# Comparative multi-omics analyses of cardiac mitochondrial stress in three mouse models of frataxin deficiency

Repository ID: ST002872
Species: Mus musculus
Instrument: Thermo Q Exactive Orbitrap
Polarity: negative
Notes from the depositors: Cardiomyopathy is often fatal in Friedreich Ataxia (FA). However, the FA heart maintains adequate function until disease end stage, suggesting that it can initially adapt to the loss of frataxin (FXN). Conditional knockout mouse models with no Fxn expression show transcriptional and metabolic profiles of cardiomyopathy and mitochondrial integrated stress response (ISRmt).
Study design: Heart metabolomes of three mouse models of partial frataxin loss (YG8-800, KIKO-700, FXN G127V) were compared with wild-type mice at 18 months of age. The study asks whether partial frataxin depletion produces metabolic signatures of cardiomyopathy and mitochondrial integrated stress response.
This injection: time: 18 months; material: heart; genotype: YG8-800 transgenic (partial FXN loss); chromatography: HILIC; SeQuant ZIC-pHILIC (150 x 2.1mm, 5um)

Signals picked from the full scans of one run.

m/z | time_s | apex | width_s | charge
127.004 | 761 | 8.7e4 | 14 | -
782.807 | 761 | 6.1e4 | 12 | -
175.946 | 761 | 5.6e4 | 10 | -
404.053 | 761 | 4.9e4 | 14 | -
732.721 | 761 | 4.8e4 | 10 | -
96.977 | 761 | 4.5e4 | 15 | -
187.001 | 761 | 3.6e4 | 10 | -
194.939 | 763 | 3.3e5 | 15 | -
96.967 | 763 | 2.8e5 | 12 | -
96.994 | 763 | 2.1e5 | 11 | -
398.886 | 763 | 1.9e5 | 15 | -
134.943 | 763 | 1.6e5 | 12 | -
176.928 | 763 | 1.2e5 | 15 | -
158.082 | 763 | 9.4e4 | 450 | -
496.863 | 763 | 8.5e4 | 16 | -
432.856 | 763 | 5.1e4 | 28 | -
165.030 | 763 | 4.9e4 | 30 | -
144.045 | 763 | 3.8e4 | 151 | -
172.061 | 763 | 3.6e4 | 147 | -
166.014 | 763 | 3.1e4 | 38 | -
117.055 | 764 | 1.5e5 | 16 | -
576.898 | 764 | 1.5e5 | 12 | -
124.004 | 764 | 1.4e5 | 132 | -
514.824 | 764 | 8.5e4 | 15 | -
302.968 | 764 | 7.5e4 | 7 | -
254.034 | 764 | 7.5e4 | 10 | -
204.991 | 764 | 5.8e4 | 9 | -
167.035 | 764 | 5.3e4 | 39 | -
436.827 | 764 | 4.7e4 | 11 | -
250.145 | 764 | 4.6e4 | 40 | -
140.977 | 764 | 4.0e4 | 12 | -
169.087 | 764 | 3.7e4 | 83 | -
166.051 | 764 | 3.6e4 | 66 | -
72.009 | 764 | 3.6e4 | 31 | -
293.056 | 764 | 3.0e4 | 12 | -
80.963 | 764 | 2.9e4 | 11 | -
196.025 | 764 | 2.9e4 | 14 | -
610.799 | 765 | 3.4e5 | 26 | -
112.040 | 765 | 3.1e5 | 25 | -
261.038 | 765 | 2.0e5 | 10 | -
190.018 | 765 | 1.7e5 | 11 | -
359.015 | 765 | 8.8e4 | 10 | -
608.836 | 765 | 7.1e4 | 38 | -
287.995 | 765 | 6.1e4 | 10 | -
184.986 | 765 | 5.6e4 | 30 | -
223.001 | 765 | 5.3e4 | 10 | -
260.125 | 765 | 4.2e4 | 9 | -
386.974 | 765 | 3.7e4 | 15 | -
177.032 | 765 | 3.2e4 | 21 | -
182.009 | 765 | 3.1e4 | 150 | -
131.046 | 765 | 2.7e4 | 34 | -
112.999 | 766 | 3.6e5 | 396 | -
117.056 | 766 | 8.3e4 | 319 | -
155.035 | 766 | 4.9e4 | 33 | -
112.015 | 766 | 4.7e4 | 47 | -
652.756 | 766 | 3.7e4 | 16 | -
674.875 | 766 | 3.1e4 | 13 | -
454.976 | 768 | 4.0e5 | 21 | -
478.922 | 768 | 2.1e5 | 19 | -
405.074 | 768 | 9.9e4 | 13 | -
380.945 | 768 | 6.6e4 | 14 | -
159.066 | 768 | 5.8e4 | 321 | -
198.893 | 768 | 5.3e4 | 27 | -
198.959 | 768 | 4.7e4 | 28 | -
320.978 | 768 | 4.5e4 | 8 | -
443.054 | 768 | 3.9e4 | 11 | -
185.118 | 768 | 3.0e4 | 18 | -
73.233 | 768 | 2.9e4 | 14 | -
208.054 | 768 | 2.9e4 | 33 | -
352.107 | 769 | 1.3e5 | 10 | -
289.115 | 769 | 1.0e5 | 9 | -
175.025 | 769 | 6.9e4 | 11 | -
252.952 | 769 | 6.4e4 | 25 | -
201.136 | 769 | 4.2e4 | 18 | -
257.007 | 769 | 4.0e4 | 22 | -
152.072 | 769 | 3.4e4 | 24 | -
182.046 | 769 | 3.3e4 | 48 | -
164.994 | 769 | 3.1e4 | 26 | -
177.047 | 769 | 2.9e4 | 24 | -
137.940 | 770 | 1.8e5 | 24 | -
96.960 | 770 | 9.6e4 | 25 | -
429.050 | 770 | 4.0e4 | 34 | -
112.955 | 770 | 2.8e4 | 22 | -
194.900 | 771 | 9.5e4 | 26 | -
324.973 | 771 | 2.9e4 | 10 | -
119.038 | 771 | 2.8e4 | 26 | -
143.046 | 771 | 2.8e4 | 29 | -
154.975 | 773 | 2.2e5 | 25 | -
241.060 | 773 | 9.7e4 | 19 | -
168.030 | 773 | 5.6e4 | 44 | -
378.981 | 773 | 4.6e4 | 20 | -
354.984 | 773 | 3.8e4 | 17 | -
195.992 | 773 | 3.6e4 | 29 | -
162.956 | 773 | 3.5e4 | 20 | -
314.993 | 773 | 3.4e4 | 23 | -
377.034 | 773 | 2.8e4 | 10 | -
135.945 | 774 | 4.0e5 | 27 | -
519.052 | 774 | 1.6e5 | 16 | -
510.859 | 774 | 1.6e5 | 43 | -
476.958 | 774 | 1.0e5 | 19 | -
552.953 | 774 | 1.0e5 | 19 | -
139.007 | 774 | 4.3e4 | 22 | -
138.031 | 774 | 4.2e4 | 29 | -
455.980 | 774 | 4.2e4 | 15 | -
650.930 | 774 | 3.8e4 | 16 | -
173.082 | 774 | 3.8e4 | 33 | -
160.025 | 774 | 3.3e4 | 18 | -
177.004 | 775 | 6.1e4 | 23 | -
199.001 | 775 | 3.5e4 | 10 | -
89.027 | 775 | 3.3e4 | 9 | -
177.048 | 775 | 3.1e4 | 17 | -
574.935 | 776 | 1.1e5 | 18 | -
629.135 | 776 | 9.1e4 | 12 | 1
364.985 | 776 | 4.7e4 | 15 | -
197.895 | 778 | 2.1e5 | 26 | 1
170.997 | 778 | 1.7e5 | 27 | -
178.884 | 778 | 1.1e5 | 26 | -
304.991 | 778 | 6.4e4 | 22 | -
672.911 | 778 | 4.5e4 | 19 | -
289.017 | 778 | 3.6e4 | 12 | -
358.948 | 778 | 3.6e4 | 13 | -
356.579 | 778 | 2.9e4 | 10 | -
334.880 | 779 | 3.4e5 | 34 | -
289.033 | 779 | 2.3e5 | 10 | -
387.010 | 779 | 1.3e5 | 10 | -
632.781 | 779 | 4.4e4 | 28 | -
137.987 | 779 | 3.0e4 | 26 | -
400.973 | 780 | 1.2e5 | 12 | -
302.996 | 780 | 8.0e4 | 10 | -
250.003 | 780 | 7.2e4 | 12 | -
150.994 | 780 | 5.7e4 | 9 | -
236.902 | 780 | 4.5e4 | 33 | -
222.008 | 780 | 3.4e4 | 15 | -
315.022 | 780 | 3.3e4 | 13 | -
163.025 | 782 | 1.8e5 | 17 | -
240.018 | 782 | 1.2e5 | 12 | -
352.890 | 782 | 3.2e4 | 17 | -
254.913 | 783 | 3.0e5 | 26 | -
130.087 | 783 | 2.8e5 | 176 | 1
242.991 | 783 | 8.2e4 | 9 | -
671.148 | 783 | 3.3e4 | 9 | -
171.030 | 783 | 2.8e4 | 22 | -
172.025 | 784 | 6.5e4 | 17 | -
335.070 | 784 | 3.7e4 | 9 | -
89.027 | 784 | 3.4e4 | 8 | -
119.039 | 784 | 3.2e4 | 18 | -
157.014 | 784 | 3.1e4 | 36 | -
130.999 | 784 | 3.1e4 | 9 | -
187.987 | 784 | 2.7e4 | 23 | -
394.846 | 784 | 2.7e4 | 12 | -
314.019 | 785 | 2.8e5 | 19 | -
166.018 | 785 | 1.4e5 | 10 | -
630.818 | 785 | 6.1e4 | 19 | -
307.985 | 785 | 5.6e4 | 10 | -
330.879 | 785 | 3.5e4 | 37 | -
139.040 | 785 | 3.5e4 | 21 | -
125.044 | 785 | 3.4e4 | 26 | -
428.856 | 785 | 3.3e4 | 39 | -
121.041 | 785 | 2.7e4 | 20 | -
132.973 | 787 | 1.6e5 | 5 | -
221.984 | 787 | 4.8e4 | 29 | -
454.838 | 787 | 3.9e4 | 27 | -
138.056 | 787 | 3.7e4 | 135 | -
134.895 | 787 | 3.5e4 | 17 | -
177.032 | 787 | 3.5e4 | 28 | -
98.967 | 787 | 3.1e4 | 29 | -
128.010 | 787 | 3.1e4 | 32 | -
308.968 | 787 | 3.1e4 | 6 | -
730.759 | 787 | 2.8e4 | 14 | -
434.864 | 788 | 1.1e5 | 22 | -
336.887 | 788 | 7.8e4 | 17 | -
272.947 | 788 | 5.5e4 | 14 | -
643.957 | 788 | 3.5e4 | 23 | -
728.795 | 788 | 3.1e4 | 22 | -
298.931 | 788 | 3.0e4 | 12 | -
532.841 | 789 | 1.1e5 | 20 | -
534.803 | 789 | 8.1e4 | 23 | -
414.858 | 789 | 6.5e4 | 22 | -
654.764 | 789 | 3.1e4 | 12 | -
356.861 | 789 | 3.0e4 | 9 | -
71.014 | 791 | 3.9e5 | 6 | -
237.981 | 791 | 8.4e4 | 14 | -
113.061 | 791 | 3.1e4 | 319 | -
133.006 | 792 | 3.0e5 | 15 | -
133.003 | 792 | 1.3e5 | 16 | -
149.024 | 792 | 4.6e4 | 64 | -
130.042 | 792 | 3.5e4 | 136 | -
330.060 | 792 | 3.1e4 | 11 | -
238.977 | 793 | 3.6e5 | 14 | -
241.012 | 793 | 2.8e5 | 11 | -
338.989 | 793 | 1.5e5 | 13 | -
115.000 | 793 | 9.8e4 | 6 | -
127.003 | 793 | 8.8e4 | 18 | -
686.122 | 793 | 7.3e4 | 13 | -
342.558 | 793 | 3.6e4 | 16 | -
333.027 | 793 | 3.6e4 | 10 | -
448.927 | 793 | 2.9e4 | 8 | -
252.973 | 794 | 3.5e5 | 13 | -
267.036 | 794 | 1.5e5 | 10 | -
157.087 | 794 | 8.6e4 | 451 | -
470.909 | 794 | 4.0e4 | 13 | -
72.993 | 796 | 1.8e5 | 15 | -
134.012 | 796 | 8.3e4 | 9 | -
266.968 | 796 | 7.9e4 | 18 | -
351.037 | 796 | 7.1e4 | 18 | -
132.642 | 796 | 6.6e4 | 13 | -
121.039 | 796 | 6.6e4 | 92 | -
372.932 | 796 | 5.7e4 | 11 | -
133.387 | 796 | 5.1e4 | 10 | -
112.015 | 796 | 4.3e4 | 5 | -
464.947 | 796 | 3.7e4 | 6 | -
350.950 | 797 | 1.6e5 | 11 | -
132.996 | 797 | 1.5e5 | 13 | -
232.939 | 797 | 1.2e5 | 15 | -
133.027 | 797 | 9.7e4 | 10 | -
132.999 | 797 | 8.7e4 | 15 | -
133.001 | 797 | 8.5e4 | 14 | -
215.017 | 797 | 8.0e4 | 11 | -
179.035 | 797 | 7.3e4 | 290 | -
150.019 | 797 | 7.0e4 | 319 | -
239.034 | 797 | 6.0e4 | 5 | -
161.006 | 797 | 5.8e4 | 10 | -
139.004 | 797 | 5.2e4 | 328 | -
170.082 | 797 | 5.0e4 | 26 | -
154.996 | 797 | 4.9e4 | 11 | -
408.976 | 797 | 4.3e4 | 7 | -
131.054 | 797 | 4.2e4 | 38 | -
180.030 | 797 | 3.4e4 | 248 | -
289.018 | 798 | 3.0e5 | 9 | 1
115.040 | 798 | 2.9e5 | 6 | -
129.056 | 798 | 2.4e5 | 409 | -
133.031 | 798 | 1.6e5 | 10 | 1
133.025 | 798 | 1.4e5 | 10 | -
133.036 | 798 | 9.0e4 | 13 | -
156.001 | 798 | 6.3e4 | 291 | -
152.996 | 798 | 5.1e4 | 73 | -
352.926 | 798 | 4.0e4 | 7 | -
194.997 | 798 | 3.0e4 | 18 | -
401.029 | 799 | 1.4e5 | 10 | -
349.022 | 799 | 1.2e5 | 20 | -
303.012 | 799 | 8.5e4 | 14 | -
574.935 | 799 | 7.4e4 | 15 | -
114.999 | 799 | 6.5e4 | 16 | -
415.026 | 799 | 5.0e4 | 7 | -
236.988 | 799 | 4.8e4 | 24 | -
177.032 | 799 | 3.6e4 | 10 | -
460.027 | 801 | 2.4e5 | 14 | 1
579.986 | 801 | 5.9e4 | 11 | -
558.004 | 801 | 4.9e4 | 10 | -
742.039 | 801 | 4.9e4 | 9 | -
268.916 | 801 | 4.3e4 | 16 | -
348.025 | 801 | 3.9e4 | 12 | -
142.014 | 801 | 3.7e4 | 7 | -
677.963 | 801 | 3.5e4 | 11 | -
725.109 | 801 | 3.0e4 | 7 | -
122.025 | 802 | 2.4e5 | 15 | -
133.057 | 802 | 1.9e5 | 9 | -
115.007 | 802 | 1.1e5 | 20 | -
139.040 | 802 | 4.0e4 | 106 | -
119.038 | 802 | 3.8e4 | 61 | -
596.917 | 802 | 3.0e4 | 9 | -
622.080 | 803 | 3.1e5 | 9 | 1
476.958 | 803 | 1.7e5 | 18 | -
482.011 | 803 | 4.9e4 | 15 | -
185.082 | 803 | 4.2e4 | 252 | -
220.082 | 803 | 4.1e4 | 316 | -
393.044 | 804 | 3.9e5 | 13 | 1
535.037 | 804 | 1.2e5 | 11 | -
138.031 | 804 | 3.9e4 | 100 | -
157.013 | 804 | 3.3e4 | 25 | -
155.071 | 804 | 2.9e4 | 280 | -
882.110 | 804 | 2.7e4 | 6 | -
429.020 | 806 | 1.4e5 | 13 | -
199.001 | 806 | 1.3e5 | 10 | -
212.980 | 806 | 1.2e5 | 10 | -
182.997 | 806 | 1.2e5 | 9 | -
779.082 | 806 | 6.0e4 | 8 | -
175.025 | 806 | 4.2e4 | 18 | -
454.976 | 807 | 2.7e5 | 13 | 1
358.948 | 807 | 2.3e5 | 11 | 1
378.981 | 807 | 1.7e5 | 14 | -
341.025 | 807 | 1.3e5 | 9 | -
639.011 | 807 | 1.0e5 | 8 | -
541.034 | 807 | 9.4e4 | 8 | -
617.028 | 807 | 9.1e4 | 8 | -
358.027 | 807 | 8.1e4 | 10 | -
536.068 | 807 | 7.9e4 | 11 | -
736.988 | 807 | 6.2e4 | 9 | -
825.078 | 807 | 5.4e4 | 9 | -
451.049 | 807 | 5.1e4 | 6 | -
316.954 | 807 | 5.1e4 | 21 | -
801.063 | 807 | 4.5e4 | 8 | -
281.004 | 807 | 4.4e4 | 8 | -
496.932 | 807 | 4.3e4 | 9 | -
415.005 | 807 | 3.5e4 | 8 | -
337.000 | 807 | 3.3e4 | 9 | -
686.051 | 807 | 3.2e4 | 6 | -
234.941 | 807 | 3.0e4 | 20 | -
663.025 | 807 | 2.9e4 | 13 | -
467.044 | 808 | 2.0e5 | 9 | 1
296.008 | 808 | 1.3e5 | 33 | -
416.966 | 808 | 1.3e5 | 8 | -
177.004 | 808 | 5.0e4 | 18 | -
298.024 | 808 | 4.3e4 | 20 | -
138.980 | 808 | 4.2e4 | 13 | -
685.006 | 808 | 3.6e4 | 13 | -
587.030 | 808 | 3.4e4 | 10 | -
115.037 | 808 | 3.3e4 | 11 | -
119.031 | 808 | 3.2e4 | 27 | -
194.900 | 808 | 2.7e4 | 19 | -
105.019 | 809 | 4.1e5 | 97 | -
170.997 | 809 | 1.4e5 | 27 | -
257.007 | 809 | 6.4e4 | 11 | -
247.166 | 809 | 6.1e4 | 13 | -
288.997 | 809 | 5.4e4 | 16 | -
475.030 | 809 | 3.6e4 | 11 | -
498.940 | 809 | 3.4e4 | 11 | -
177.032 | 809 | 3.2e4 | 14 | -
119.030 | 809 | 3.1e4 | 22 | -
178.884 | 809 | 2.8e4 | 15 | -
384.037 | 811 | 3.9e5 | 5 | -
98.967 | 811 | 8.9e4 | 8 | -
127.004 | 811 | 7.7e4 | 18 | -
349.054 | 811 | 5.8e4 | 11 | -
239.077 | 811 | 5.8e4 | 9 | -
121.041 | 811 | 3.1e4 | 34 | -
131.046 | 811 | 3.1e4 | 61 | -
171.006 | 812 | 3.9e5 | 6 | -
444.033 | 812 | 1.2e5 | 6 | -
132.946 | 812 | 6.1e4 | 11 | -
179.056 | 812 | 5.9e4 | 8 | -
124.999 | 812 | 5.7e4 | 32 | -
174.041 | 812 | 5.5e4 | 16 | -
431.036 | 812 | 4.2e4 | 9 | -
150.001 | 812 | 3.7e4 | 10 | -
137.987 | 812 | 3.3e4 | 19 | -
387.081 | 813 | 1.8e5 | 13 | -
166.018 | 813 | 1.1e5 | 5 | -
268.983 | 813 | 1.1e5 | 9 | -
165.019 | 813 | 9.9e4 | 19 | -
263.976 | 813 | 4.5e4 | 20 | -
156.005 | 813 | 4.4e4 | 89 | -
154.062 | 813 | 4.3e4 | 23 | -
135.024 | 813 | 3.5e4 | 13 | -
122.976 | 813 | 3.5e4 | 20 | -
250.973 | 813 | 3.2e4 | 8 | -
625.186 | 814 | 5.2e4 | 13 | -
307.007 | 814 | 3.8e4 | 15 | -
96.960 | 814 | 3.4e4 | 21 | -
218.031 | 814 | 2.9e4 | 30 | -
254.913 | 816 | 3.1e5 | 20 | -
280.013 | 816 | 2.5e5 | 10 | -
625.949 | 816 | 1.0e5 | 18 | -
293.486 | 816 | 9.1e4 | 24 | 2
603.965 | 816 | 9.0e4 | 16 | -
334.880 | 816 | 8.7e4 | 19 | -
314.880 | 816 | 6.5e4 | 11 | -
262.003 | 816 | 5.6e4 | 14 | -
150.001 | 816 | 3.9e4 | 9 | -
263.475 | 817 | 1.7e5 | 19 | -
587.979 | 817 | 9.1e4 | 18 | 1
500.972 | 817 | 8.8e4 | 11 | -
274.872 | 817 | 5.5e4 | 24 | -
208.028 | 817 | 5.1e4 | 11 | -
564.063 | 817 | 4.7e4 | 11 | -
236.903 | 817 | 3.8e4 | 16 | -
300.039 | 817 | 3.0e4 | 8 | -
840.044 | 818 | 9.0e4 | 11 | 1
135.024 | 818 | 7.8e4 | 10 | -
527.970 | 818 | 6.6e4 | 19 | -
304.982 | 818 | 5.3e4 | 18 | -
723.924 | 818 | 4.0e4 | 14 | -
862.026 | 818 | 3.4e4 | 9 | -
647.929 | 818 | 2.9e4 | 10 | -
620.021 | 818 | 2.8e4 | 13 | -
390.954 | 819 | 6.8e4 | 15 | -
208.054 | 819 | 2.8e4 | 234 | -
252.490 | 821 | 4.6e4 | 27 | -
207.003 | 821 | 4.5e4 | 11 | -
346.948 | 822 | 1.1e5 | 15 | -
328.937 | 822 | 9.7e4 | 14 | -
228.996 | 822 | 6.6e4 | 13 | -
238.002 | 822 | 3.3e4 | 15 | -
415.036 | 823 | 2.3e5 | 11 | 1
422.026 | 823 | 1.6e5 | 10 | -
306.940 | 823 | 9.1e4 | 14 | -
304.991 | 823 | 8.1e4 | 17 | -
326.973 | 825 | 7.4e4 | 10 | -
310.988 | 825 | 6.7e4 | 15 | -
388.966 | 825 | 3.7e4 | 18 | -
456.993 | 825 | 2.8e4 | 8 | -
481.050 | 825 | 2.7e4 | 10 | -
127.004 | 826 | 7.3e4 | 13 | -
336.887 | 826 | 4.9e4 | 23 | -
175.036 | 826 | 2.9e4 | 10 | -
152.986 | 827 | 3.9e5 | 11 | -
404.014 | 827 | 1.1e5 | 23 | -
261.073 | 827 | 7.2e4 | 9 | -
344.986 | 827 | 5.9e4 | 13 | -
243.062 | 827 | 3.0e4 | 10 | -
